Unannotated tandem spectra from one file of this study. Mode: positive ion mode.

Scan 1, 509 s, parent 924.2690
TOP (over 50%)	924.269

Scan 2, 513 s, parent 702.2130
TOP (over 50%)	225.043,285.010,299.062,355.070,371.101
HIGH (20 to 50%)	91.057,114.073,149.045,223.064,268.978,281.051,283.031,359.029,429.089
MID (5 to 20%)	266.999

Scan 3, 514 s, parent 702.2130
TOP (over 50%)	91.057,225.043,285.010,299.062,355.070,429.089
HIGH (20 to 50%)	114.073,149.045,223.064,266.999,268.978,281.051,283.031,359.029,371.101
MID (5 to 20%)	167.056,297.083,445.120

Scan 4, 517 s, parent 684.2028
TOP (over 50%)	684.203

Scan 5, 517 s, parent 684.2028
TOP (over 50%)	429.089,684.202

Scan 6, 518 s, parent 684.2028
TOP (over 50%)	429.089,684.202

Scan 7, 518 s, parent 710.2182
TOP (over 50%)	710.221

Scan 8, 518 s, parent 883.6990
TOP (over 50%)	883.699

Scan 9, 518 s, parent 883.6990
TOP (over 50%)	883.698
MID (5 to 20%)	98.190

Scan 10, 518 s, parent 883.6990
TOP (over 50%)	883.698
LOW (up to 5%)	98.190

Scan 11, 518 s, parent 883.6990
TOP (over 50%)	883.698
LOW (up to 5%)	98.190

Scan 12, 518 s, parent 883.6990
TOP (over 50%)	883.698
MID (5 to 20%)	98.190

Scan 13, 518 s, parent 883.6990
TOP (over 50%)	883.698
LOW (up to 5%)	98.190

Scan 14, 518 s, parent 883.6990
TOP (over 50%)	883.698
LOW (up to 5%)	98.190

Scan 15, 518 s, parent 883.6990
TOP (over 50%)	883.698

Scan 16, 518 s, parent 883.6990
TOP (over 50%)	883.698

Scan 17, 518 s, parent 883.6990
TOP (over 50%)	883.698

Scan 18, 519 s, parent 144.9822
TOP (over 50%)	144.982

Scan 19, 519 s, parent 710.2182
TOP (over 50%)	710.226

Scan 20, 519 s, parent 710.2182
TOP (over 50%)	710.220

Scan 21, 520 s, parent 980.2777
TOP (over 50%)	980.278
HIGH (20 to 50%)	299.062,355.070,429.089,503.107
MID (5 to 20%)	108.921,149.045,167.055,221.085,225.043,239.095,281.051,285.010,295.104,359.029,415.037
LOW (up to 5%)	114.073,341.017,344.977,369.121,430.089,963.252

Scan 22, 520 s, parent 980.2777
TOP (over 50%)	980.278
HIGH (20 to 50%)	299.062,355.070,429.089,503.107
MID (5 to 20%)	108.921,149.045,167.055,221.084,225.043,239.095,281.051,285.010,295.104,359.029,415.037
LOW (up to 5%)	322.079,341.018,344.977,369.122,430.089,963.255

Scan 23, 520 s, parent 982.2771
TOP (over 50%)	980.278,982.277

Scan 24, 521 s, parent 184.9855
TOP (over 50%)	161.970,184.986

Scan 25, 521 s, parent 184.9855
TOP (over 50%)	161.970,184.986

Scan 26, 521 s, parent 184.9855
TOP (over 50%)	161.970,184.986

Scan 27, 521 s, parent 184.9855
TOP (over 50%)	161.970,184.986

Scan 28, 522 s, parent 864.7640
TOP (over 50%)	864.764

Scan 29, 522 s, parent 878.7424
TOP (over 50%)	878.742

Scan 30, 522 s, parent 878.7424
TOP (over 50%)	547.472
MID (5 to 20%)	575.503

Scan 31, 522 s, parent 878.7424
TOP (over 50%)	547.472

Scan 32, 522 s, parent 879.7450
TOP (over 50%)	879.740
HIGH (20 to 50%)	548.475
MID (5 to 20%)	547.472

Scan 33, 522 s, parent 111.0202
TOP (over 50%)	111.020
HIGH (20 to 50%)	88.004
MID (5 to 20%)	42.034,97.010

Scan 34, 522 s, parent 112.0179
TOP (over 50%)	112.018
HIGH (20 to 50%)	110.020

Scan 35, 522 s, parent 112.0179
TOP (over 50%)	89.002,100.510,112.018
HIGH (20 to 50%)	91.505

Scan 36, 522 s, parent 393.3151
TOP (over 50%)	393.315

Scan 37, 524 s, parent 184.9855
TOP (over 50%)	184.985
MID (5 to 20%)	182.985

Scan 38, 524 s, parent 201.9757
TOP (over 50%)	114.956,178.960,201.976

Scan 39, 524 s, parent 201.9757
TOP (over 50%)	101.882,178.959,201.976

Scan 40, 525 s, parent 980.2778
TOP (over 50%)	980.277
HIGH (20 to 50%)	299.062,355.070,429.089,503.107
MID (5 to 20%)	108.921,149.045,167.055,221.084,225.043,239.095,281.051,285.010,359.028,415.036
LOW (up to 5%)	295.103,341.018,344.977,369.121,430.090,963.252

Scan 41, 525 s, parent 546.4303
TOP (over 50%)	150.055,546.431

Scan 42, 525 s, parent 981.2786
TOP (over 50%)	981.279
HIGH (20 to 50%)	299.062

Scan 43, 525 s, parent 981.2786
TOP (over 50%)	981.278
HIGH (20 to 50%)	299.062

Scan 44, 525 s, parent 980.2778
TOP (over 50%)	980.278
HIGH (20 to 50%)	299.062,355.070,429.089,503.107
MID (5 to 20%)	149.045,167.056,221.085,225.043,239.095,281.051,285.010,295.104,359.028,415.036
LOW (up to 5%)	108.921,341.019,344.977,369.123,418.993,430.090,963.247

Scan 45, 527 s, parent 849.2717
TOP (over 50%)	848.271,849.272

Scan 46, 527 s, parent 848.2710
TOP (over 50%)	355.070,371.101,445.120
HIGH (20 to 50%)	285.010,299.062,359.028,429.089,848.271
MID (5 to 20%)	91.057,149.045,223.063,225.043,281.051,297.083,341.017,372.102,519.138,549.487,575.504,577.519

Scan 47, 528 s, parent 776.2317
TOP (over 50%)	299.062,355.070,371.101
HIGH (20 to 50%)	223.064,285.010,359.028,429.088,445.120,503.107
MID (5 to 20%)	281.051,297.082,776.234

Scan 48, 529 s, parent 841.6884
TOP (over 50%)	841.688

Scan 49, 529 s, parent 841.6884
TOP (over 50%)	841.689
LOW (up to 5%)	93.522

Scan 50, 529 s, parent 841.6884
TOP (over 50%)	841.689
MID (5 to 20%)	93.522

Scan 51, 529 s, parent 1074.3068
TOP (over 50%)	225.043,285.009,299.062,355.070
HIGH (20 to 50%)	149.045,266.998,268.976,281.051,283.028,356.071,357.068,359.028,371.101,372.102,429.089,430.089,431.087
MID (5 to 20%)	300.063

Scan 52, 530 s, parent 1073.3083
TOP (over 50%)	1072.308,1073.308

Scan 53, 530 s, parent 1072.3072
TOP (over 50%)	355.070
HIGH (20 to 50%)	149.045,225.043,268.978,285.010,299.062,359.028,371.101,429.088
MID (5 to 20%)	167.055,266.999,281.051,283.030,445.120

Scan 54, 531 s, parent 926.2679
TOP (over 50%)	924.268,926.268

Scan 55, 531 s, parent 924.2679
TOP (over 50%)	924.268

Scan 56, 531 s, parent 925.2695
TOP (over 50%)	355.070,371.101,372.102,925.272

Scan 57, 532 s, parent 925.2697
TOP (over 50%)	355.070,371.101,925.275

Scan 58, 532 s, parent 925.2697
TOP (over 50%)	924.269,925.270

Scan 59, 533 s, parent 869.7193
TOP (over 50%)	869.720
MID (5 to 20%)	96.637

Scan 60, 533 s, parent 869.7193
TOP (over 50%)	869.720
MID (5 to 20%)	96.637

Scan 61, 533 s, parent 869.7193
TOP (over 50%)	869.720
MID (5 to 20%)	96.637

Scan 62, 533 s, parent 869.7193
TOP (over 50%)	869.720
MID (5 to 20%)	96.637

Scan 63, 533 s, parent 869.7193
TOP (over 50%)	869.721
MID (5 to 20%)	96.637
